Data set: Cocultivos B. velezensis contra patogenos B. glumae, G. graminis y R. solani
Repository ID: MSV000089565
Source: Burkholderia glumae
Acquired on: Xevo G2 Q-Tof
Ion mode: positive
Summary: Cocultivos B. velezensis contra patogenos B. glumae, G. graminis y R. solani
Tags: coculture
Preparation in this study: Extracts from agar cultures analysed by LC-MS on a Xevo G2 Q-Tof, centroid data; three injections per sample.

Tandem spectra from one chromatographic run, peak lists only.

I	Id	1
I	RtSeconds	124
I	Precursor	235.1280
peak_mz & Int. \\
70.069 & 0.079 \\
81.050 & 0.051 \\
82.054 & 0.052 \\
83.066 & 0.226 \\
84.047 & 0.048 \\
93.051 & 0.052 \\
103.060 & 0.060 \\
110.076 & 1.000 \\
111.078 & 0.109 \\
130.069 & 0.125 \\

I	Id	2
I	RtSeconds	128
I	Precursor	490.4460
peak_mz & Int. \\
70.070 & 0.029 \\
88.077 & 0.065 \\
110.087 & 0.038 \\
139.127 & 0.649 \\
140.127 & 0.093 \\
383.355 & 0.045 \\
490.448 & 1.000 \\

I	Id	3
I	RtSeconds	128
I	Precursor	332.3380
peak_mz & Int. \\
81.046 & 0.087 \\
91.057 & 1.000 \\
92.053 & 0.080 \\
138.074 & 0.152 \\
186.076 & 0.058 \\
240.276 & 0.370 \\
241.281 & 0.061 \\
259.089 & 0.066 \\
287.082 & 0.057 \\

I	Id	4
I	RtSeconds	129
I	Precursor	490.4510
peak_mz & Int. \\
88.077 & 0.068 \\
116.069 & 0.105 \\
139.125 & 1.000 \\
352.327 & 0.055 \\
490.446 & 0.985 \\

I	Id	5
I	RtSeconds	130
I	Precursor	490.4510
peak_mz & Int. \\
88.082 & 0.030 \\
95.066 & 0.040 \\
95.088 & 0.029 \\
122.099 & 0.083 \\
139.127 & 0.642 \\
140.125 & 0.037 \\
140.134 & 0.036 \\
146.007 & 0.029 \\
154.119 & 0.029 \\
179.083 & 0.030 \\
195.162 & 0.047 \\
201.059 & 0.027 \\
222.176 & 0.027 \\
243.118 & 0.036 \\
280.206 & 0.050 \\
281.215 & 0.030 \\
289.203 & 0.028 \\
333.271 & 0.056 \\
352.326 & 0.114 \\
383.349 & 0.031 \\
472.442 & 0.032 \\
490.448 & 1.000 \\

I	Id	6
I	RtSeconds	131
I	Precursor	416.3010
peak_mz & Int. \\
203.149 & 0.350 \\
219.181 & 1.000 \\
220.185 & 0.111 \\

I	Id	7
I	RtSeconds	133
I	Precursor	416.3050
peak_mz & Int. \\
91.057 & 0.055 \\
203.149 & 0.293 \\
204.152 & 0.049 \\
219.180 & 1.000 \\
220.185 & 0.112 \\

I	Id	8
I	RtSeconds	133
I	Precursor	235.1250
peak_mz & Int. \\
66.038 & 0.055 \\
70.068 & 0.200 \\
77.046 & 0.181 \\
81.048 & 0.250 \\
82.059 & 0.056 \\
83.064 & 0.241 \\
84.051 & 0.055 \\
93.048 & 0.599 \\
105.035 & 0.143 \\
105.075 & 0.070 \\
109.083 & 0.128 \\
110.073 & 1.000 \\
111.087 & 0.053 \\
119.092 & 0.062 \\
120.086 & 0.096 \\
122.970 & 0.051 \\
132.903 & 0.051 \\
145.076 & 0.072 \\
147.092 & 0.062 \\
162.105 & 0.130 \\
218.118 & 0.068 \\
235.125 & 0.055 \\

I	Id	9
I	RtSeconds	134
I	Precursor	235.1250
peak_mz & Int. \\
68.051 & 0.057 \\
70.069 & 0.091 \\
78.043 & 0.063 \\
80.053 & 0.082 \\
82.060 & 0.195 \\
83.063 & 0.199 \\
93.048 & 0.256 \\
95.061 & 0.143 \\
96.066 & 0.063 \\
105.041 & 0.108 \\
107.065 & 0.066 \\
109.067 & 0.089 \\
110.074 & 1.000 \\
117.077 & 0.075 \\
121.041 & 0.057 \\
139.078 & 0.059 \\
143.089 & 0.056 \\
149.076 & 0.110 \\
152.071 & 0.092 \\
165.121 & 0.082 \\
178.130 & 0.052 \\
205.109 & 0.082 \\

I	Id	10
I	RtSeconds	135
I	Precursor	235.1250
peak_mz & Int. \\
70.068 & 0.047 \\
81.048 & 0.164 \\
83.057 & 0.173 \\
83.065 & 0.348 \\
93.047 & 0.562 \\
105.040 & 0.074 \\
106.069 & 0.072 \\
110.075 & 1.000 \\
110.124 & 0.047 \\
111.075 & 0.091 \\
120.085 & 0.060 \\
123.974 & 0.051 \\
132.910 & 0.069 \\
137.076 & 0.044 \\
138.962 & 0.045 \\
146.079 & 0.104 \\
150.125 & 0.069 \\
159.117 & 0.044 \\
162.111 & 0.081 \\
175.153 & 0.044 \\
185.075 & 0.068 \\
235.124 & 0.166 \\

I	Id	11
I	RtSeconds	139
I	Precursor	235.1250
peak_mz & Int. \\
81.044 & 0.074 \\
82.056 & 0.165 \\
83.063 & 0.392 \\
84.048 & 0.121 \\
93.048 & 0.234 \\
104.964 & 0.068 \\
107.083 & 0.147 \\
110.075 & 1.000 \\
110.140 & 0.071 \\
124.075 & 0.060 \\
125.062 & 0.079 \\
133.962 & 0.058 \\
145.114 & 0.052 \\
150.188 & 0.050 \\
153.070 & 0.095 \\
158.083 & 0.058 \\
162.106 & 0.061 \\
174.101 & 0.063 \\
183.130 & 0.053 \\
205.092 & 0.053 \\
206.088 & 0.274 \\
206.124 & 0.176 \\

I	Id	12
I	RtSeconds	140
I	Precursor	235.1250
peak_mz & Int. \\
70.067 & 0.110 \\
81.044 & 0.041 \\
82.056 & 0.186 \\
83.066 & 0.213 \\
84.035 & 0.100 \\
93.048 & 0.282 \\
95.069 & 0.044 \\
110.074 & 1.000 \\
121.051 & 0.044 \\
129.065 & 0.086 \\
132.914 & 0.120 \\
133.910 & 0.176 \\
135.096 & 0.083 \\
149.132 & 0.052 \\
150.052 & 0.042 \\
178.070 & 0.085 \\
180.173 & 0.056 \\
188.026 & 0.042 \\
189.119 & 0.047 \\
194.956 & 0.056 \\
206.092 & 0.203 \\
208.088 & 0.049 \\

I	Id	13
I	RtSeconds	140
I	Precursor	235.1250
peak_mz & Int. \\
70.071 & 0.085 \\
81.049 & 0.118 \\
82.057 & 0.203 \\
83.066 & 0.176 \\
93.042 & 0.070 \\
93.046 & 0.184 \\
93.053 & 0.140 \\
110.076 & 1.000 \\
120.962 & 0.154 \\
121.080 & 0.125 \\
125.106 & 0.054 \\
133.110 & 0.077 \\
138.073 & 0.067 \\
148.046 & 0.049 \\
150.115 & 0.054 \\
162.095 & 0.109 \\
199.079 & 0.051 \\
204.084 & 0.054 \\
205.090 & 0.115 \\
206.091 & 0.135 \\
207.118 & 0.059 \\
235.126 & 0.087 \\

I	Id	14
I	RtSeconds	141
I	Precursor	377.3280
peak_mz & Int. \\
108.083 & 0.103 \\
113.070 & 0.941 \\
124.062 & 0.115 \\
124.078 & 0.297 \\
125.026 & 0.052 \\
136.078 & 1.000 \\
136.120 & 0.056 \\
138.036 & 0.050 \\
138.059 & 0.094 \\
138.075 & 0.099 \\
152.074 & 0.211 \\
161.083 & 0.086 \\
172.042 & 0.076 \\
176.071 & 0.072 \\
191.157 & 0.050 \\
196.046 & 0.061 \\
216.105 & 0.052 \\
280.863 & 0.108 \\
304.200 & 0.065 \\
342.254 & 0.081 \\
360.271 & 0.104 \\
361.278 & 0.096 \\

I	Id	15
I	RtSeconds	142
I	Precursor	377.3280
peak_mz & Int. \\
95.063 & 1.000 \\
96.066 & 0.059 \\
113.074 & 0.643 \\
136.080 & 0.170 \\
137.073 & 0.041 \\
152.076 & 0.091 \\

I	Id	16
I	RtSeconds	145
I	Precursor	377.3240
peak_mz & Int. \\
95.063 & 0.076 \\
113.075 & 1.000 \\
123.145 & 0.049 \\
124.080 & 0.073 \\
125.980 & 0.042 \\
134.064 & 0.781 \\
136.078 & 0.375 \\
137.087 & 0.046 \\
138.098 & 0.041 \\
152.080 & 0.181 \\
152.110 & 0.051 \\
163.098 & 0.042 \\
175.115 & 0.063 \\
190.126 & 0.044 \\
256.141 & 0.063 \\
277.123 & 0.044 \\
278.856 & 0.046 \\
338.865 & 0.053 \\
351.872 & 0.042 \\

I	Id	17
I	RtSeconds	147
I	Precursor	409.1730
peak_mz & Int. \\
70.069 & 0.048 \\
81.048 & 0.080 \\
83.021 & 0.102 \\
91.061 & 0.046 \\
113.058 & 0.063 \\
118.079 & 0.048 \\
120.086 & 0.075 \\
121.008 & 0.054 \\
138.072 & 0.211 \\
152.945 & 0.063 \\
183.127 & 0.054 \\
200.994 & 0.048 \\
228.004 & 0.069 \\
248.121 & 0.050 \\
255.119 & 0.046 \\
276.202 & 0.048 \\
289.110 & 0.100 \\
303.131 & 0.057 \\
318.231 & 0.052 \\
338.870 & 0.056 \\
339.860 & 0.050 \\
409.171 & 1.000 \\

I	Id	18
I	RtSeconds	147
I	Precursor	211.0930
peak_mz & Int. \\
115.058 & 0.521 \\
116.063 & 0.063 \\
139.058 & 0.070 \\
140.054 & 0.411 \\
141.059 & 0.112 \\
142.067 & 0.068 \\
166.069 & 0.118 \\
167.065 & 0.252 \\
168.073 & 0.209 \\
169.081 & 1.000 \\
170.084 & 0.134 \\
192.073 & 0.149 \\
193.081 & 0.612 \\
194.085 & 0.089 \\
211.092 & 0.097 \\

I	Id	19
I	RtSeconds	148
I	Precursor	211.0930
peak_mz & Int. \\
115.058 & 0.603 \\
139.058 & 0.043 \\
140.053 & 0.374 \\
141.058 & 0.065 \\
142.069 & 0.064 \\
166.069 & 0.073 \\
167.066 & 0.216 \\
168.071 & 0.194 \\
169.081 & 1.000 \\
170.083 & 0.080 \\
192.073 & 0.119 \\
193.081 & 0.566 \\
194.084 & 0.069 \\
211.092 & 0.115 \\

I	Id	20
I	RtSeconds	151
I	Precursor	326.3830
peak_mz & Int. \\
159.043 & 0.037 \\
186.227 & 0.727 \\
187.229 & 0.103 \\
209.879 & 0.729 \\
209.939 & 0.032 \\
210.879 & 0.145 \\
211.872 & 0.076 \\
227.889 & 0.365 \\
228.888 & 0.046 \\
229.899 & 0.035 \\
245.900 & 0.078 \\
326.386 & 1.000 \\

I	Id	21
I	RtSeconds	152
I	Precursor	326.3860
peak_mz & Int. \\
184.210 & 0.046 \\
186.227 & 0.619 \\
187.231 & 0.071 \\
209.878 & 0.387 \\
210.879 & 0.043 \\
227.891 & 0.152 \\
326.386 & 1.000 \\

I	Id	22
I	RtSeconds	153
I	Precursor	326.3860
peak_mz & Int. \\
184.210 & 0.039 \\
186.227 & 0.614 \\
187.229 & 0.052 \\
209.881 & 0.324 \\
210.875 & 0.041 \\
227.891 & 0.143 \\
326.385 & 1.000 \\

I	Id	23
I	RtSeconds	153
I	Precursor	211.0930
peak_mz & Int. \\
96.965 & 0.050 \\
115.058 & 0.280 \\
116.063 & 0.098 \\
139.055 & 0.103 \\
140.054 & 0.382 \\
141.058 & 0.056 \\
142.061 & 0.112 \\
165.059 & 0.048 \\
166.062 & 0.094 \\
167.065 & 0.154 \\
168.069 & 0.147 \\
169.082 & 1.000 \\
170.074 & 0.042 \\
192.073 & 0.105 \\
193.080 & 0.239 \\
211.094 & 0.062 \\

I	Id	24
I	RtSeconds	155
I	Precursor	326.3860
peak_mz & Int. \\
186.226 & 0.652 \\
209.878 & 1.000 \\
210.874 & 0.122 \\
211.883 & 0.068 \\
227.890 & 0.576 \\
245.900 & 0.097 \\
326.386 & 0.771 \\

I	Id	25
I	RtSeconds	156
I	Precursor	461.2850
peak_mz & Int. \\
139.127 & 0.095 \\
154.092 & 0.044 \\
161.091 & 0.050 \\
168.080 & 0.056 \\
179.128 & 0.064 \\
195.999 & 0.050 \\
207.066 & 0.044 \\
214.188 & 0.060 \\
232.210 & 0.097 \\
285.204 & 0.046 \\
300.212 & 0.046 \\
312.825 & 0.064 \\
329.223 & 0.168 \\
343.207 & 0.130 \\
346.118 & 0.054 \\
373.126 & 0.046 \\
397.952 & 0.128 \\
398.261 & 0.046 \\
400.274 & 0.050 \\
415.288 & 0.048 \\
443.290 & 0.099 \\
461.280 & 1.000 \\

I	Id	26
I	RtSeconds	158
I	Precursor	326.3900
peak_mz & Int. \\
82.064 & 0.042 \\
186.230 & 0.153 \\
209.880 & 1.000 \\
210.881 & 0.080 \\
211.880 & 0.096 \\
227.891 & 0.520 \\
326.388 & 0.259 \\

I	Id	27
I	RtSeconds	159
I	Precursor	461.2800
peak_mz & Int. \\
72.083 & 0.054 \\
86.098 & 0.086 \\
95.062 & 0.038 \\
125.112 & 0.044 \\
171.089 & 0.050 \\
171.126 & 0.039 \\
194.945 & 0.038 \\
195.085 & 0.039 \\
196.078 & 0.112 \\
232.215 & 0.112 \\
245.895 & 0.056 \\
274.238 & 0.045 \\
305.192 & 0.065 \\
330.828 & 0.041 \\
330.844 & 0.064 \\
333.267 & 0.088 \\
335.269 & 0.041 \\
343.214 & 0.047 \\
399.263 & 0.039 \\
416.256 & 0.083 \\
443.269 & 0.041 \\
461.283 & 1.000 \\

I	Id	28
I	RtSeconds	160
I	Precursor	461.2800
peak_mz & Int. \\
138.119 & 0.030 \\
150.116 & 0.025 \\
213.074 & 0.027 \\
232.211 & 0.207 \\
232.223 & 0.032 \\
233.213 & 0.043 \\
256.170 & 0.029 \\
256.826 & 0.023 \\
279.253 & 0.025 \\
338.188 & 0.029 \\
338.701 & 0.023 \\
343.206 & 0.110 \\
344.208 & 0.044 \\
346.339 & 0.051 \\
347.063 & 0.024 \\
365.811 & 0.025 \\
386.255 & 0.061 \\
398.251 & 0.039 \\
415.266 & 0.050 \\
416.265 & 0.049 \\
443.264 & 0.109 \\
461.282 & 1.000 \\

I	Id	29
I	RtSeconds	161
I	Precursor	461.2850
peak_mz & Int. \\
120.086 & 0.022 \\
137.033 & 0.032 \\
148.117 & 0.023 \\
151.043 & 0.046 \\
168.075 & 0.029 \\
195.068 & 0.018 \\
195.081 & 0.022 \\
232.212 & 0.185 \\
233.219 & 0.021 \\
258.092 & 0.019 \\
307.247 & 0.026 \\
315.200 & 0.035 \\
343.207 & 0.084 \\
345.817 & 0.029 \\
386.253 & 0.031 \\
398.240 & 0.053 \\
416.256 & 0.256 \\
417.252 & 0.049 \\
443.253 & 0.031 \\
443.276 & 0.091 \\
444.272 & 0.026 \\
461.280 & 1.000 \\

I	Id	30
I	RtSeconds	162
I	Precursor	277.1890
peak_mz & Int. \\
91.058 & 0.079 \\
95.053 & 0.107 \\
105.069 & 0.099 \\
123.046 & 0.153 \\
128.066 & 0.070 \\
131.088 & 0.129 \\
132.909 & 0.144 \\
133.916 & 0.380 \\
147.047 & 0.061 \\
149.908 & 0.234 \\
150.916 & 0.102 \\
151.926 & 0.116 \\
161.098 & 0.089 \\
163.083 & 0.106 \\
167.920 & 0.092 \\
168.932 & 0.063 \\
179.112 & 0.843 \\
180.117 & 0.143 \\
217.164 & 0.071 \\
219.142 & 0.168 \\
235.175 & 1.000 \\
236.180 & 0.095 \\
